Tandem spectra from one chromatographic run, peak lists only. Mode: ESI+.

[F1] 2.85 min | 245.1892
230.9266|100 141.0235|84 231.9445|69 221.9274|66 97.1058|65 218.0673|65 173.9162|63 177.9533|63 201.0545|61 214.0439|61 232.0917|61 124.0260|60 146.0379|60 142.1179|59 182.9445|59 223.9379|59 232.9353|59 216.0548|57

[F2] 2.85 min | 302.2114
227.8871|100 129.1022|59 215.8969|46 237.8846|43 256.0246|43 131.0512|42 143.8838|42 188.1521|40 246.1135|40 171.0916|38 222.9387|38 149.1059|37 190.0075|37 243.1178|37 160.0835|36 186.0548|36 125.9350|36 180.1053|35

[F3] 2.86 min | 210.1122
133.9799|100 140.9620|57 106.9640|52 124.9744|51 158.9720|38 176.9854|37 122.9512|29 136.9479|28 194.9087|27 138.0407|25 192.1036|23 97.9603|22 143.9483|21 154.9556|21 103.0542|21 115.0583|21 163.9619|21 134.0067|20

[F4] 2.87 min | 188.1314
176.9830|100 158.9709|75 103.9552|60 138.9682|54 116.9553|51 97.9923|50 113.9402|49 117.0586|49 124.9920|45 108.0820|43 133.9837|43 144.9852|43 156.9614|43 138.9377|42 121.9689|41 93.0694|41 144.9577|41 120.9972|38

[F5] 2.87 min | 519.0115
442.4989|100 451.5127|84 413.6760|66 393.2582|64 443.9287|64 385.7250|60 436.9722|58 364.0407|57 330.8706|57 327.1237|56 423.4478|54 424.4898|53 463.1313|53 517.2519|53 416.1123|52 457.3094|51 504.6635|51 383.0795|50

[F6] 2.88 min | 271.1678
154.0881|100 159.0327|81 96.0477|65 139.0456|65 211.9585|61 181.9177|59 192.9376|59 253.1584|58 239.9337|55 158.0965|54 189.0376|53 206.0660|53 129.0201|52 94.0655|51 115.1052|51 138.9659|51 190.0437|51 206.8899|51

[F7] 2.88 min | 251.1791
151.1265|100 198.9268|65 251.1785|54 152.1259|41 216.9341|41 234.9486|37 182.9373|33 179.0169|27 99.9902|27 112.0890|27 128.9432|27 196.0823|26 171.0890|25 147.0895|25 193.1422|25 126.9801|25 106.0659|24 235.0389|24

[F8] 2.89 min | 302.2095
157.1371|100 263.9036|65 228.8920|59 266.9303|49 244.9208|47 191.0706|46 242.1336|46 156.1098|43 265.8973|42 271.9152|42 129.1060|41 145.9971|40 270.9381|40 284.9285|40 141.0003|40 147.0932|40 195.9091|40 205.9004|40

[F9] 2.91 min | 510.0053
370.8234|100 270.9348|90 391.3386|89 391.2401|88 432.3812|86 444.9944|85 507.5110|85 241.0818|84 334.6608|83 472.2686|83 388.8970|78 493.7650|78 307.1443|77 388.9328|77 272.1319|76 464.9155|75 370.8981|74 173.0967|73

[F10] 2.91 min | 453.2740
147.1149|100 299.7394|37 130.0864|36 426.4097|33 309.0587|30 311.1123|30 224.8989|30 278.0867|30 303.8571|30 323.1398|30 332.3456|29 370.8828|29 390.0994|29 248.9445|29 239.1390|28 269.0447|28 337.1630|28 350.3911|28

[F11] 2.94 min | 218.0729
159.0327|100 140.9594|88 146.9147|59 206.0203|57 179.9955|56 98.9727|55 143.9506|55 173.9356|53 192.1229|53 121.0213|53 131.9756|52 159.1005|51 165.0723|51 140.0001|50 158.9725|47 107.0476|47 113.9636|47 189.0677|47

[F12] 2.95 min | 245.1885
197.0726|100 215.0835|85 170.0617|53 103.0552|45 198.0737|42 196.0600|40 159.0319|39 195.0581|37 186.0939|33 230.0436|32 177.0440|32 134.9460|31 124.0814|31 209.9380|30 220.9440|29 146.9171|28 141.0168|28 96.0451|27

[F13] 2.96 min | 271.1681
159.0314|100 101.0604|84 177.0490|78 221.9153|51 153.9564|49 239.9399|49 147.1005|46 110.0732|44 126.0534|44 173.0705|44 179.1090|42 116.9424|42 151.1248|42 265.1158|42 96.9294|41 97.9934|41 103.0521|41 117.0715|41

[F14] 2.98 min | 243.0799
197.0724|100 198.0766|21 115.0583|14 170.0631|14 215.0871|10 152.9516|9 179.0611|9 221.9311|9 177.0447|9 209.9466|9 169.0775|8 195.9130|8 223.1236|8 189.0485|8 170.0208|7 106.0762|7 141.0251|7 97.9901|7

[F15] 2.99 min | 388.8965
370.1893|100 129.1071|78 387.1939|49 149.0325|44 356.1741|42 152.0756|39 321.2114|39 330.3893|38 362.1181|36 252.9070|36 320.9867|35 103.0582|34 281.0649|34 186.0668|34 269.9236|34 301.9002|34 326.1597|34 173.1228|33

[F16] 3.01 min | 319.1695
110.0735|100 230.0174|83 319.1657|70 230.9349|58 266.0359|58 180.1477|56 168.1059|52 255.0797|52 232.9292|51 245.8828|51 192.9044|50 121.9975|49 225.0701|49 130.0371|48 166.0684|48 238.1153|48 163.0330|47 167.0393|47

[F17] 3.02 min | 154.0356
129.0600|100 128.0509|92 116.9329|74 134.9418|72 146.0623|65 132.0455|63 130.0666|44 97.9903|35 133.0546|34 103.0493|24 144.0485|24 129.0291|22 136.9323|20 133.9767|20 134.0228|20 118.0404|19 142.9900|19 102.0486|19

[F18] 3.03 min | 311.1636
311.1641|100 211.1111|80 193.0995|75 293.1541|55 209.1305|45 309.1838|35 112.0407|28 111.0540|28 194.1020|23 230.0092|21 275.1441|20 210.1298|17 276.9108|17 278.9137|16 248.0234|16 299.9014|14 147.0962|14 129.0314|14

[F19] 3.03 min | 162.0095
134.9431|100 154.9582|58 132.0444|46 133.9799|45 124.9755|38 106.9677|33 134.0570|30 145.0871|29 122.9556|29 104.0521|28 117.0586|28 148.1160|27 142.9839|27 146.0610|26 156.9649|24 158.9674|24 101.9490|23 147.0884|22

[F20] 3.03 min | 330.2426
269.9212|100 290.8988|72 224.0700|60 260.9214|55 231.0952|55 247.8872|54 225.9088|53 242.9612|52 165.0288|51 222.0784|50 159.0300|49 205.0787|48 136.0394|47 186.0776|47 223.1325|47 239.1175|47 149.0111|46 185.1682|46

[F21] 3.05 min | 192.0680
128.0497|100 146.0627|83 132.0457|64 116.9267|32 173.9329|27 160.9155|24 97.9667|24 152.9555|24 140.0048|23 172.0039|23 165.0237|23 104.0526|23 103.0542|21 170.9641|21 174.0642|21 156.0477|20 101.0397|20 133.0477|20

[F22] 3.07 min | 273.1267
209.1103|100 118.0534|46 103.0536|37 210.9571|25 256.1021|25 182.0960|25 156.0785|21 199.0679|21 195.0581|20 131.0571|20 255.1178|20 110.0941|19 240.9335|19 227.1339|19 123.0792|19 105.0110|18 168.0809|18 210.1116|18

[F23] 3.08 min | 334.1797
181.0899|100 235.1110|92 234.9352|58 294.9227|55 290.9037|53 212.9207|45 262.0560|45 196.0740|44 209.1055|42 169.9870|39 254.9017|39 168.0104|39 180.1223|37 194.0310|37 257.1180|37 269.9170|37 274.9131|37 305.0899|37

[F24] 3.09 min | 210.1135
142.9839|100 140.9591|96 124.9740|95 133.9779|94 158.9731|94 122.9500|70 176.9832|61 145.9562|48 134.9437|48 125.0209|47 118.9394|44 88.9506|44 117.0349|43 106.9646|41 161.0280|41 115.9701|39 194.1142|39 152.9530|38

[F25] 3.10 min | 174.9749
156.9672|100 138.9520|79 174.9769|69 158.9689|67 116.9725|34 134.0574|33 160.0910|33 124.9764|33 98.9580|31 120.9928|31 170.9641|30 164.0256|29 151.9971|29 123.9772|27 133.0500|27 150.9536|27 140.9602|26 162.0193|26

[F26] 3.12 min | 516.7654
136.0755|100 382.1919|58 391.2126|43 173.1318|40 449.1350|40 442.7051|39 496.1803|36 315.1658|36 401.1751|36 472.2513|36 108.0551|35 384.1514|35 458.2453|34 459.2505|34 341.1176|33 376.7179|33 390.7167|33 397.0997|33

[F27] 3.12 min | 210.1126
140.9616|100 133.9804|92 124.9754|81 115.9701|64 158.9705|57 176.9833|57 106.9651|51 97.9568|50 163.9625|47 122.9500|42 134.9440|37 194.9124|33 195.0915|33 120.9525|33 154.9582|28 98.9560|28 125.9774|26 133.9583|26

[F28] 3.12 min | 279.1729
160.9918|100 213.9228|98 259.1548|60 230.9344|60 272.0826|59 195.9096|58 258.1050|56 248.9255|55 110.0715|53 198.9612|53 201.0629|53 214.1313|53 207.1158|52 166.8953|51 247.9906|51 268.0761|51 152.1100|50 173.9303|50

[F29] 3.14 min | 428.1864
377.6639|100 426.2074|93 320.1465|73 419.6762|73 303.0944|68 357.1410|66 412.2241|54 406.3916|52 426.1612|52 272.9072|50 384.6743|49 350.3575|47 393.2740|47 342.1770|46 362.3718|46 406.6829|45 288.9537|44 379.1476|44

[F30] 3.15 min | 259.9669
218.9384|100 236.9490|87 254.9603|49 200.9270|47 237.9483|42 216.9378|33 222.9423|32 209.9524|32 221.9272|30 142.9745|30 125.9506|30 97.9883|29 220.0486|28 200.9529|27 195.0498|27 202.9241|26 217.9310|26 219.9432|26

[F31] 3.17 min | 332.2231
173.1322|100 223.0780|87 251.0621|65 267.1124|61 202.0562|59 255.0765|56 203.1311|54 119.0501|53 181.0597|53 260.9082|51 177.0942|51 157.0911|50 215.8963|50 273.9076|49 285.9170|49 239.0713|49 249.0888|49 261.9013|49

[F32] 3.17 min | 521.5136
480.4912|100 166.0864|63 519.2756|63 403.7423|62 519.2439|60 421.4066|59 501.4853|58 444.0964|58 395.4860|57 490.1850|56 224.0998|55 398.4055|55 434.0091|55 446.9150|55 423.7754|54 498.4975|54 508.0177|54 123.0458|53

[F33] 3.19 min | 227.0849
181.0797|100 154.0676|54 199.0899|54 182.0805|27 164.9265|25 155.0706|19 156.9788|17 136.0487|16 153.0478|13 191.9435|13 196.0349|13 156.0452|12 133.0707|12 152.9506|12 176.9856|12 196.0154|12 147.0425|12 111.0296|11

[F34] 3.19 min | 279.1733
120.0811|100 103.0560|34 134.9414|17 230.9271|17 121.0832|14 180.9553|11 154.0305|10 131.0877|10 225.8969|9 162.9390|9 146.9074|9 168.0310|9 146.0668|9 268.8946|9 237.9310|8 208.0564|8 200.9416|8 132.9926|8

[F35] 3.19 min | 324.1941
163.0882|100 181.1007|76 182.1046|40 225.9178|39 201.0573|37 180.1049|35 213.1074|34 190.9111|32 192.0898|32 226.0345|30 159.0553|30 236.0407|30 262.9309|30 290.9089|29 143.1518|29 122.0634|28 165.0723|28 190.0376|28

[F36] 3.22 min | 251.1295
149.0708|100 104.0485|44 234.9534|43 141.0405|42 185.0095|42 93.0732|41 185.9066|40 194.0199|40 230.9337|39 137.1163|38 199.9301|37 194.9080|35 203.9119|35 129.0607|34 237.0569|34 96.9940|33 121.0070|33 249.1233|33

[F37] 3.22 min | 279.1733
134.9423|100 120.0837|99 190.0514|49 170.9585|43 217.0857|37 169.0516|36 152.9629|34 235.0663|33 98.9778|33 103.0543|33 132.0281|33 207.8784|33 198.9127|32 209.0740|32 182.0465|32 94.0415|31 162.9593|31 165.9761|31

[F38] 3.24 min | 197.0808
134.9391|100 175.9730|71 140.9629|62 138.9533|61 174.9749|55 158.9738|50 122.9515|45 139.9543|43 176.9811|40 166.9621|37 194.9108|35 176.9088|34 110.0148|31 120.9445|31 121.0760|29 136.9812|29 178.9263|28 114.9217|27

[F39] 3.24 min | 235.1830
168.9228|100 200.9501|74 198.9209|59 152.9555|44 231.0740|44 209.9553|44 144.0318|43 146.9147|43 166.0582|43 186.9174|43 117.0521|42 196.9416|41 208.0076|41 182.9579|40 118.9524|39 122.0986|39 211.9440|39 131.0056|38

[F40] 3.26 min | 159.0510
142.9828|100 157.0196|44 88.9543|40 134.9414|37 139.0070|36 116.9350|28 138.0454|28 136.9812|26 99.0273|26 118.9481|26 119.0415|26 128.0645|25 133.9837|25 153.0244|25 107.0335|25 137.0068|24 146.0932|24 119.0241|23

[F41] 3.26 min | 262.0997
119.0884|100 221.0550|73 179.1089|72 239.0589|48 200.9292|37 165.0938|36 121.1023|34 125.0594|34 143.9973|26 238.9527|26 180.1103|26 236.9494|26 145.0991|21 257.0738|21 237.0829|20 255.0875|20 231.0347|19 106.0434|19

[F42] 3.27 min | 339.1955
196.0983|100 163.0882|40 239.0623|38 181.0988|37 107.0620|30 299.0920|29 175.1243|28 197.1046|27 266.1104|23 221.0511|22 265.0866|22 197.0849|22 178.1312|20 212.9244|20 149.8334|19 257.1084|19 200.0061|19 264.1284|18

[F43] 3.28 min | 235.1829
133.0018|100 216.9289|90 200.9311|84 198.9202|76 218.9397|72 117.0995|70 118.0308|68 195.9319|68 110.0628|64 224.0134|63 148.0458|61 232.8715|61 187.9173|60 128.9568|59 180.9285|59 150.0966|59 200.0672|58 118.9329|57

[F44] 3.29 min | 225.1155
158.9726|100 192.0324|93 101.9486|79 176.9810|68 174.0263|55 120.9512|50 144.0056|39 192.9597|39 126.0891|37 196.0294|37 199.0840|37 96.0906|37 193.0260|37 155.0622|36 160.1187|36 112.0848|35 135.1137|35 150.9561|35

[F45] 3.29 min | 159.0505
133.9774|100 140.9491|87 111.9584|60 115.9719|59 119.9617|53 154.9755|51 100.9530|50 108.9590|50 124.9714|49 125.9752|49 136.9718|48 122.9490|47 131.9778|46 138.9532|46 138.9776|46 97.9585|45 118.0793|45 124.9942|45

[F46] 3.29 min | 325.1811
164.0721|100 136.0774|99 221.0543|29 323.2031|26 165.0760|21 257.1148|20 223.1466|19 182.0815|17 168.1158|17 262.9362|17 214.0381|15 239.0651|15 269.0545|14 291.6868|14 212.9244|14 291.9078|14 137.0557|14 137.0778|14

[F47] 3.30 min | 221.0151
116.9306|100 91.0556|79 132.9973|74 162.0029|62 101.9496|57 162.9314|52 192.0327|52 152.9564|48 132.0784|47 160.9660|45 122.9585|43 170.9704|42 174.0195|42 184.0296|40 134.0056|40 160.1112|40 154.0577|39 162.9949|39

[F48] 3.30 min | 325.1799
164.0724|100 136.0774|98 126.0920|50 165.0561|29 168.1162|19 165.0753|18 161.0757|18 137.0616|16 222.1111|15 137.0772|14 182.0855|13 284.1093|12 239.0577|11 221.0150|11 168.0646|10 223.1434|10 122.0628|10 177.0147|10

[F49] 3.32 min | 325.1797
136.0772|100 126.0928|59 164.0721|42 182.0840|31 137.0612|31 108.0835|27 165.0577|18 220.9380|9 140.0778|9 140.1076|8 250.1169|8 262.9309|8 167.0882|8 201.8934|8 170.0934|8 95.0905|8 182.0116|8 186.0559|8

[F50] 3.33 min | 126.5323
110.9762|100 91.0556|94 124.9754|60 116.9298|46 118.0425|18

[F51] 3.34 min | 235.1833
170.9640|100 168.9222|67 200.9261|67 198.9198|57 203.1169|49 197.0561|48 182.9337|46 134.0067|44 119.0371|43 133.0647|43 191.0679|43 147.0643|42 177.0042|42 162.0409|41 173.9329|41 121.0826|40 155.9659|39 191.9409|39

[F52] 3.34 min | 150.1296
135.1055|100 134.0982|37 134.9443|26 121.0782|24 105.0538|15 120.0834|13 124.9831|12 136.1057|12 122.0964|11 139.8894|10 122.0239|10 92.9043|9 103.0521|9 117.0543|9 121.9403|9 136.9742|9 150.1310|9 114.9558|9

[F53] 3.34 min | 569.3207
569.3238|100 136.0779|35 243.1070|31 557.3030|28 245.1313|23 393.6766|22 311.0701|21 120.0821|20 380.4081|20 358.8759|20 394.8345|20 414.3887|19 228.1128|19 552.2015|19 304.1590|18 448.7091|18 212.0954|18 346.1496|18

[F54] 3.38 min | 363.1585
310.9219|100 284.8882|67 152.0729|64 194.0839|56 112.0784|51 361.1719|50 298.9337|48 102.9693|45 231.0650|45 203.0900|44 216.1221|44 276.0494|43 169.1448|43 230.9228|43 301.1158|43 145.0991|42 211.1133|42 256.1010|42

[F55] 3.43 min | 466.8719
307.1305|100 388.8988|100 370.8806|98 465.2477|64 397.6631|50 261.0517|48 364.9640|46 385.0373|45 428.8519|44 337.1009|43 352.8770|43 365.1675|43 311.8393|42 405.1271|42 406.0410|41 306.0222|41 387.9443|41 393.1753|41

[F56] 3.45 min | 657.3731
657.3719|100 526.5480|27 598.9514|22 584.8185|21 433.0187|21 581.1185|21 501.9177|20 437.8651|20 650.2707|20 631.6989|19 655.6511|19 580.9314|19 586.8030|19 485.9158|18 491.7416|17 585.3528|17 411.2024|16 538.2668|16

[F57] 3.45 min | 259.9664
200.9267|100 218.9381|83 236.9497|81 254.9644|81 198.9183|74 234.9477|59 216.9308|41 133.9744|39 192.9099|39 202.0886|38 133.0133|37 252.9774|36 227.2269|36 245.0970|36 116.0702|35 209.9466|35 103.9531|34 147.0450|34

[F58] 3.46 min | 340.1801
289.1572|100 152.0719|99 338.1969|96 242.9239|87 207.1121|84 262.0076|78 212.0425|77 271.0397|77 245.9171|69 234.0574|67 303.9091|67 144.0868|66 210.0274|65 278.9090|65 301.9002|65 240.7420|63 212.8692|61 243.0628|61

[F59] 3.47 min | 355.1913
196.0994|100 180.0648|50 198.0791|30 138.0551|29 136.0778|19 126.0931|17 198.1043|16 276.8907|15 166.0541|13 230.9349|12 335.2617|12 188.0947|10 230.1251|10 195.1220|10 233.9600|10 180.1045|10 205.0980|10 220.0781|10

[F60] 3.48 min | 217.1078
116.9337|100 174.9765|81 159.0728|79 130.9851|64 180.0449|64 212.9273|61 108.0779|55 155.9234|55 191.9409|53 112.0216|52 122.9476|52 162.0257|52 200.9416|52 199.9976|50 139.8847|49 177.0042|49 101.9500|48 109.9939|47

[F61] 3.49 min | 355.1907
196.0990|100 180.0669|23 198.0789|19 197.1045|15 138.0557|15 136.0773|13 126.0923|9 108.0805|8 276.8951|7 184.0577|6 152.0719|5 148.0389|5 166.0500|5 198.1097|5 137.0836|5 248.9448|5 212.9215|4 261.1564|4

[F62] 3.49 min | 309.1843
166.0894|100 139.0902|60 224.9145|58 164.0700|55 148.1112|51 240.9345|47 138.0929|46 183.8986|46 235.9551|45 249.1293|45 251.9163|45 152.0854|44 236.1600|43 218.1573|42 263.1266|42 211.8918|41 170.0752|41 172.0222|41

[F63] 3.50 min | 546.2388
488.1717|100 411.1274|96 487.1617|95 396.1168|73 230.0798|68 226.1123|60 404.8748|57 203.1481|56 332.1171|56 422.6781|56 116.0831|55 363.1754|55 170.1246|51 387.1803|51 110.1004|50 402.7991|50 289.1262|49 500.3272|49

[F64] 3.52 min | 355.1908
196.0974|100 230.9380|54 126.0928|51 212.9213|44 180.0688|39 226.9540|36 194.9102|35 312.9132|27 294.9145|25 138.0559|23 257.3191|23 91.0548|22 216.8922|21 340.1258|21 215.1430|21 279.0865|21 175.1266|21 145.0967|20

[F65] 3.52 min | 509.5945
235.1101|100 193.0952|81 388.9063|81 288.1322|75 263.1040|74 120.0816|72 411.0773|69 439.0278|61 447.3021|60 449.1518|60 343.1754|58 170.0804|54 362.0991|53 428.6812|53 444.0964|53 332.1062|52 414.3543|52 474.7630|52

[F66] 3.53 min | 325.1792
164.0721|100 136.0760|32 182.0846|13 279.0748|12 126.0929|9 137.0781|9 262.9307|9 280.0182|8 177.0968|7 179.0328|7 258.9050|7 152.9570|7 173.0260|7 309.0866|7 165.0736|6 182.1163|6 251.0897|6 212.8983|6

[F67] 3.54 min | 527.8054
187.1089|100 452.9008|25 408.2496|23 428.1663|23 378.2111|22 510.7486|21 342.0282|21 496.0628|21 480.1597|21 284.1396|20 308.9152|20 513.2073|20 288.1389|20 480.4868|20 200.1074|19 254.1207|19 452.0626|19 457.1546|19

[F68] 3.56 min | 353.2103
196.0995|100 126.0922|21 197.1021|20 136.0764|13 180.0737|11 137.0845|9 212.9198|9 240.0188|9 288.9300|8 296.0811|8 276.8899|7 184.0957|7 194.9104|7 216.0723|7 207.9014|7 123.1211|7 200.1131|7 251.0053|7

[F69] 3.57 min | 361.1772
338.9174|100 308.9082|65 320.8967|64 242.0593|62 284.8795|53 204.0640|51 170.0311|48 243.9051|47 347.8921|45 211.0294|45 96.9940|44 255.2609|43 193.0882|42 299.9013|41 137.0301|40 199.0250|40 242.9102|40 328.9354|39

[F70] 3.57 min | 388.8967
188.0702|100 356.1966|64 337.0899|63 197.0338|61 366.9246|59 330.0023|58 296.1050|57 350.3526|57 352.6597|57 240.9119|55 255.0733|55 336.8963|55 339.1026|55 299.1092|54 290.0915|54 322.0573|54 353.0634|53 382.8730|52

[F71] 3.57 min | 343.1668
164.0729|100 182.0858|83 271.0692|64 281.8963|58 267.0441|55 138.0968|53 183.0306|53 328.1936|52 170.0986|51 136.0771|50 207.1015|50 96.0769|50 233.0598|50 290.8920|50 300.9224|50 243.8554|48 200.0736|47 294.9008|47

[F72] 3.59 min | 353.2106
196.1003|100 312.9256|33 136.0766|30 351.2409|29 154.0873|24 131.0489|23 239.8720|22 308.0004|22 236.1355|21 261.9239|21 291.9724|21 210.1110|21 172.9919|20 304.9022|20 194.1256|20 190.0870|19 254.8858|19 284.1530|19

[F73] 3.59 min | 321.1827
196.1022|100 278.9059|68 204.9192|51 205.1471|48 260.9148|46 134.9506|44 237.0692|43 256.1042|43 135.0107|42 128.0746|41 263.8737|41 277.1714|41 167.0624|40 110.0595|40 223.9329|40 251.9110|40 267.9164|40 168.1033|39

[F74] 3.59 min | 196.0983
174.9749|100 156.9648|53 134.9448|52 138.9546|48 92.0527|38 116.9897|35 122.9556|34 117.9394|33 164.0383|30 97.9942|30 96.9725|28 186.0070|28 157.9678|27 129.0721|27 148.0094|27 107.0871|26 160.9130|26 166.9595|25
